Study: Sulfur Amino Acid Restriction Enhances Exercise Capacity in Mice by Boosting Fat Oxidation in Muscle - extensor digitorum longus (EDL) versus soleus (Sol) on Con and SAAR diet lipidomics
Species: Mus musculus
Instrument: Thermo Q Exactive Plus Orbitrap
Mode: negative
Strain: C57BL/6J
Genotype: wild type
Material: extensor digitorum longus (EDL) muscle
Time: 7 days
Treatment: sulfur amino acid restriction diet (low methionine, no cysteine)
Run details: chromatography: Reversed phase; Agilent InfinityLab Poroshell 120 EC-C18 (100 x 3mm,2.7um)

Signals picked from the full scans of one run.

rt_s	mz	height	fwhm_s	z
795	965.864	4.5e4	11	1
795	239.202	1.7e4	8	-
796	801.636	6.5e4	15	-
796	907.636	4.0e4	13	-
796	817.662	3.0e4	13	-
797	745.970	1.1e5	15	1
797	750.621	1.1e5	14	-
797	822.506	4.6e4	8	-
797	750.528	4.2e4	7	-
797	417.322	3.8e4	23	-
797	800.544	3.8e4	20	-
797	732.622	3.5e4	13	-
797	978.566	3.2e4	6	-
799	859.495	4.5e4	11	-
799	928.552	4.3e4	8	-
799	681.981	3.3e4	17	-
799	792.612	3.1e4	17	-
799	690.508	2.9e4	10	-
800	936.577	9.8e4	10	1
800	896.561	9.7e4	22	-
800	579.535	7.5e4	11	1
800	431.228	3.9e4	15	-
802	818.452	5.6e4	6	-
802	706.959	4.3e4	99	-
802	301.145	2.3e4	11	-
803	539.479	4.3e4	7	-
803	769.570	3.6e4	11	-
803	812.544	3.5e4	7	-
803	688.967	3.5e4	27	-
803	787.305	3.0e4	7	-
805	381.374	9.9e4	34	-
805	691.962	4.9e4	86	-
805	932.565	4.4e4	6	-
805	283.108	3.5e4	7	-
805	255.100	2.6e4	7	-
806	946.534	5.6e4	11	1
806	257.984	2.8e4	13	-
806	761.947	2.2e4	7	-
807	313.079	8.6e4	10	-
807	297.047	5.7e4	8	-
807	891.549	5.7e4	10	1
807	224.028	5.1e4	10	-
807	283.416	5.0e4	98	-
807	924.495	4.0e4	8	-
807	760.295	3.8e4	27	-
807	343.140	3.0e4	30	-
807	271.082	3.0e4	14	-
807	263.852	2.7e4	15	-
809	816.531	7.2e4	8	1
809	914.585	3.5e4	7	-
809	245.984	3.2e4	30	-
809	821.644	3.0e4	14	-
809	397.226	2.9e4	18	-
810	305.179	6.2e4	8	-
810	313.218	3.5e4	18	-
810	821.607	3.3e4	31	-
810	842.533	2.7e4	13	-
812	772.621	6.8e4	16	-
812	713.634	4.7e4	8	-
812	662.477	3.6e4	7	-
812	869.602	2.4e4	11	-
813	716.523	9.1e4	13	1
813	769.646	6.1e4	14	-
813	858.599	5.2e4	81	-
813	283.113	4.2e4	7	-
813	682.334	3.7e4	10	-
813	338.240	2.7e4	21	-
813	329.124	2.4e4	13	-
814	776.546	8.5e4	13	1
814	737.675	6.4e4	11	-
814	930.519	5.5e4	8	-
814	724.622	4.9e4	24	-
814	775.551	4.3e4	6	-
814	286.000	4.2e4	17	-
814	291.989	3.9e4	32	-
814	207.103	3.7e4	28	-
814	251.129	3.5e4	80	-
814	593.551	2.9e4	7	-
816	824.475	4.2e4	8	-
816	202.903	4.2e4	24	-
816	758.964	3.8e4	7	-
816	423.112	2.8e4	13	-
817	938.592	7.8e4	10	-
817	748.494	6.1e4	8	1
817	807.610	6.0e4	14	-
817	703.300	4.7e4	7	-
817	686.309	3.3e4	6	-
817	379.155	3.1e4	8	-
819	828.575	1.1e5	13	1
819	718.484	4.5e4	6	-
819	666.240	3.9e4	7	-
819	287.150	2.3e4	11	-
819	387.166	2.3e4	18	-
820	204.904	5.8e4	172	-
820	201.904	3.7e4	27	-
820	782.589	3.7e4	27	-
820	235.098	3.4e4	11	-
820	236.971	3.0e4	8	-
822	806.608	1.1e5	101	-
822	871.484	8.3e4	7	1
822	805.612	5.1e4	48	-
822	745.952	4.6e4	11	-
822	439.379	4.6e4	11	-
822	257.176	3.2e4	97	-
822	255.361	2.8e4	11	-
823	690.962	7.8e4	243	-
823	820.512	4.6e4	6	-
823	467.447	3.5e4	10	-
823	403.264	2.7e4	17	-
824	775.642	1.1e5	6	-
824	871.624	7.6e4	8	-
824	649.553	5.8e4	11	-
824	265.947	4.5e4	41	-
824	407.282	3.6e4	54	-
824	228.205	3.1e4	17	-
824	401.181	3.0e4	8	-
824	747.245	2.8e4	11	-
824	762.926	2.3e4	8	-
826	914.591	7.8e4	7	-
826	672.272	6.6e4	10	-
826	781.547	6.5e4	11	-
826	415.234	5.1e4	22	-
826	967.763	3.9e4	18	-
826	251.129	3.8e4	10	-
826	299.113	3.4e4	28	-
827	962.552	9.7e4	8	-
827	694.556	9.1e4	38	-
827	744.266	6.6e4	15	-
827	880.570	6.3e4	11	-
827	579.536	6.0e4	8	-
827	993.789	5.4e4	14	-
827	763.259	5.3e4	11	-
827	283.110	5.1e4	17	-
827	283.414	4.8e4	11	-
829	721.643	1.1e5	25	-
829	932.562	8.6e4	13	-
829	807.628	8.6e4	22	-
829	801.672	7.5e4	11	-
829	476.338	7.2e4	42	-
829	761.925	7.1e4	11	-
829	229.969	6.8e4	66	-
829	672.589	6.7e4	18	-
829	253.144	5.9e4	49	-
829	673.585	5.5e4	10	-
829	804.654	5.1e4	7	-
829	665.966	5.1e4	31	-
829	822.607	4.9e4	28	-
829	743.982	4.9e4	11	-
829	749.558	4.5e4	10	-
829	767.688	4.5e4	17	-
830	831.647	1.0e5	8	1
830	815.650	8.8e4	10	-
830	869.593	7.2e4	6	-
830	837.640	6.9e4	14	-
830	894.585	5.4e4	7	-
830	211.063	5.1e4	17	-
830	286.000	4.3e4	10	-
831	679.627	8.7e4	25	-
831	771.626	8.2e4	10	-
831	801.637	7.4e4	8	-
831	769.572	2.8e4	10	-
833	523.331	8.1e4	82	-
833	668.603	6.9e4	8	-
833	736.226	6.7e4	13	-
833	734.956	6.4e4	13	-
833	311.150	5.8e4	121	-
833	876.534	5.8e4	17	-
833	433.141	5.1e4	42	-
833	780.356	5.0e4	8	-
833	341.270	4.8e4	21	-
834	211.134	9.7e4	24	-
834	722.649	7.7e4	24	-
834	742.995	7.2e4	13	-
834	461.239	6.2e4	28	-
834	758.969	6.1e4	13	-
834	275.150	4.1e4	37	-
834	477.233	3.6e4	18	-
835	789.527	1.1e5	8	-
835	753.576	1.1e5	22	-
835	734.569	9.6e4	29	-
835	855.574	9.4e4	6	-
835	726.671	8.7e4	18	-
835	227.129	7.8e4	69	-
835	680.318	7.2e4	10	-
835	548.016	6.4e4	96	-
835	821.644	6.0e4	44	-
835	507.354	5.7e4	28	-
835	220.147	5.7e4	24	-
835	283.155	5.2e4	35	-
835	277.144	5.0e4	34	-
835	475.255	4.6e4	13	-
835	269.176	4.3e4	13	-
837	854.570	1.1e5	10	-
837	740.589	1.0e5	31	-
837	758.616	9.9e4	21	-
837	281.176	9.5e4	25	-
837	223.134	8.7e4	55	-
837	225.113	7.1e4	34	-
837	201.113	6.6e4	90	-
837	331.176	5.6e4	15	-
837	217.108	5.5e4	70	-
837	341.161	5.4e4	140	-
837	243.087	4.9e4	28	-
837	255.160	4.8e4	22	-
837	285.171	4.5e4	17	-
837	343.140	4.2e4	10	-
838	309.102	1.0e5	77	-
838	231.087	9.5e4	70	-
838	325.166	8.0e4	87	-
838	209.155	7.6e4	36	-
838	331.140	5.8e4	48	-
838	429.213	4.2e4	11	-
840	224.028	1.1e5	8	-
840	808.386	8.4e4	8	-
840	742.982	7.9e4	15	-
840	313.078	7.6e4	8	-
840	403.197	6.3e4	24	-
840	301.166	6.3e4	24	-
840	387.202	6.2e4	35	-
840	211.098	6.2e4	76	-
840	395.389	6.0e4	43	-
840	687.573	5.9e4	84	-
840	345.156	5.8e4	159	-
840	277.181	5.3e4	93	-
840	271.155	5.3e4	17	-
840	453.395	5.2e4	15	-
840	313.130	4.6e4	48	-
840	447.223	3.9e4	17	-
841	301.129	6.9e4	90	-
841	965.852	6.4e4	8	-
841	213.113	6.0e4	101	-
841	665.966	5.9e4	83	-
841	343.176	5.9e4	24	-
841	863.598	4.9e4	11	-
841	389.182	4.8e4	107	-
841	375.166	4.7e4	8	-
841	347.171	4.6e4	8	-
841	389.218	4.4e4	15	-
842	431.337	9.8e4	96	-
842	683.607	8.0e4	17	-
842	297.047	6.6e4	8	-
842	311.223	6.4e4	38	-
842	215.129	5.4e4	51	-
842	670.574	5.4e4	10	-
842	445.244	5.4e4	29	-
842	327.254	5.3e4	36	-
842	259.155	5.2e4	113	-
842	397.225	4.4e4	30	-
842	287.150	4.4e4	15	-
842	271.192	4.4e4	32	-
842	552.341	4.2e4	11	-
844	288.995	9.5e4	231	-
844	359.171	7.2e4	59	-
844	925.551	6.9e4	15	-
844	283.119	6.5e4	20	-
844	754.579	6.0e4	31	-
844	201.077	5.2e4	46	-
844	984.879	4.7e4	35	-
844	828.575	4.3e4	13	-
844	459.260	4.2e4	13	-
845	860.483	6.0e4	8	-
845	295.155	5.2e4	51	-
845	327.145	5.1e4	53	-
845	297.134	4.7e4	13	-
845	339.290	3.8e4	27	-
847	766.520	1.0e5	7	-
847	796.511	8.6e4	10	-
847	953.618	8.0e4	10	-
847	732.499	5.9e4	6	-
847	847.573	5.6e4	10	-
848	452.094	1.1e5	10	-
848	685.258	1.1e5	13	-
848	720.500	8.7e4	10	1
848	703.300	8.1e4	6	-
848	902.469	7.5e4	11	-
848	454.090	7.3e4	8	-
848	686.310	6.9e4	6	-
848	397.369	5.9e4	30	-
848	283.111	5.2e4	77	-
848	660.236	5.0e4	7	-
848	255.104	4.7e4	97	-
848	745.949	3.4e4	8	-
850	682.334	6.4e4	25	-
850	662.970	4.5e4	20	-
850	207.103	4.1e4	11	-
851	862.540	9.4e4	8	-
851	900.544	7.3e4	24	-
851	845.559	7.0e4	21	-
851	201.904	4.4e4	18	-
851	929.489	4.2e4	7	-
851	982.772	4.1e4	20	-
852	850.535	1.1e5	7	-
852	567.511	6.9e4	11	-
852	204.904	6.2e4	18	-
852	718.541	5.9e4	6	-
852	321.210	4.4e4	13	-
852	379.083	3.7e4	11	-
854	778.559	1.0e5	7	-
854	819.649	7.9e4	35	1
854	744.499	4.6e4	7	-
854	549.525	3.6e4	14	-
854	363.252	3.5e4	10	-
854	887.618	3.0e4	8	-
855	621.582	1.1e5	14	1
855	851.518	1.0e5	8	1
855	789.231	8.4e4	8	-
855	928.483	6.9e4	8	-
855	236.971	3.2e4	11	-
857	824.536	1.1e5	8	1
857	780.248	7.6e4	10	-
857	213.077	5.7e4	135	-
857	818.311	4.4e4	6	-
857	881.665	3.5e4	11	-
858	822.525	1.1e5	10	1
858	672.499	7.4e4	10	-
858	928.526	7.3e4	20	-
858	255.087	5.8e4	183	-
858	299.114	4.4e4	24	-
858	301.202	3.7e4	17	-
859	842.548	1.0e5	6	-
859	763.273	6.2e4	13	-
859	783.561	4.7e4	21	-
859	253.145	3.9e4	14	-
859	220.147	3.8e4	28	-
859	724.620	3.3e4	17	-
861	800.583	1.1e5	10	1
861	920.541	9.3e4	10	1
861	211.134	6.1e4	28	-
861	286.000	4.5e4	17	-
861	273.063	4.1e4	13	-
861	271.155	3.9e4	20	-
862	672.589	4.5e4	32	-
864	365.342	9.3e4	10	-
864	793.628	7.5e4	14	-
864	985.569	4.9e4	8	-
864	371.171	4.5e4	13	-
864	742.992	4.5e4	15	-
864	670.574	4.0e4	31	-
864	257.176	3.5e4	23	-
865	791.637	1.1e5	23	-
865	852.509	9.4e4	10	-
865	886.581	8.2e4	11	1
865	916.568	8.2e4	8	-
865	854.503	5.8e4	10	-
865	298.247	4.4e4	11	-
865	673.584	4.4e4	11	-
865	283.155	4.2e4	8	-
865	343.212	4.0e4	10	-
865	596.546	3.5e4	14	-
866	786.278	9.2e4	10	3
866	690.509	8.7e4	10	-
866	794.328	7.1e4	28	-
866	290.969	3.2e4	14	-
868	800.317	9.2e4	37	-
868	874.595	7.8e4	8	-
868	299.202	4.6e4	120	-
868	787.618	4.3e4	10	-
869	826.595	5.5e4	10	-
869	734.939	4.1e4	14	-
869	742.979	4.0e4	11	-
869	758.947	3.8e4	23	-
869	836.509	3.5e4	10	-
871	858.527	1.0e5	10	-
871	636.279	4.5e4	6	-
871	305.023	3.8e4	14	-
871	837.636	3.8e4	24	-
871	881.611	3.6e4	7	-
871	459.230	3.6e4	10	-
872	239.060	9.0e4	13	-
872	224.028	5.9e4	8	-
872	728.524	5.9e4	8	-
872	844.490	4.6e4	6	-
872	689.965	4.6e4	45	-
872	490.302	4.5e4	17	-
872	711.009	4.1e4	42	-
873	886.475	1.0e5	8	1
873	992.522	8.6e4	10	-
873	752.524	7.7e4	10	-
873	279.163	7.5e4	48	-
873	515.389	4.0e4	24	-
873	736.209	3.8e4	8	-
873	337.205	3.6e4	13	-
875	312.291	1.1e5	7	-
875	914.534	9.6e4	10	1
875	852.611	8.7e4	14	-
875	780.474	6.5e4	6	-
875	201.077	4.4e4	27	-
875	363.252	3.5e4	14	-
876	790.289	7.3e4	37	-
876	201.904	5.3e4	24	-
876	387.026	4.4e4	18	-
878	798.527	1.1e5	11	1
878	381.374	4.2e4	31	-
878	807.606	4.2e4	14	-
878	411.348	3.5e4	10	-
879	928.521	3.8e4	6	-
879	407.282	3.8e4	45	-
881	830.488	1.0e5	11	-
881	599.501	6.6e4	6	-
881	802.540	6.2e4	8	-
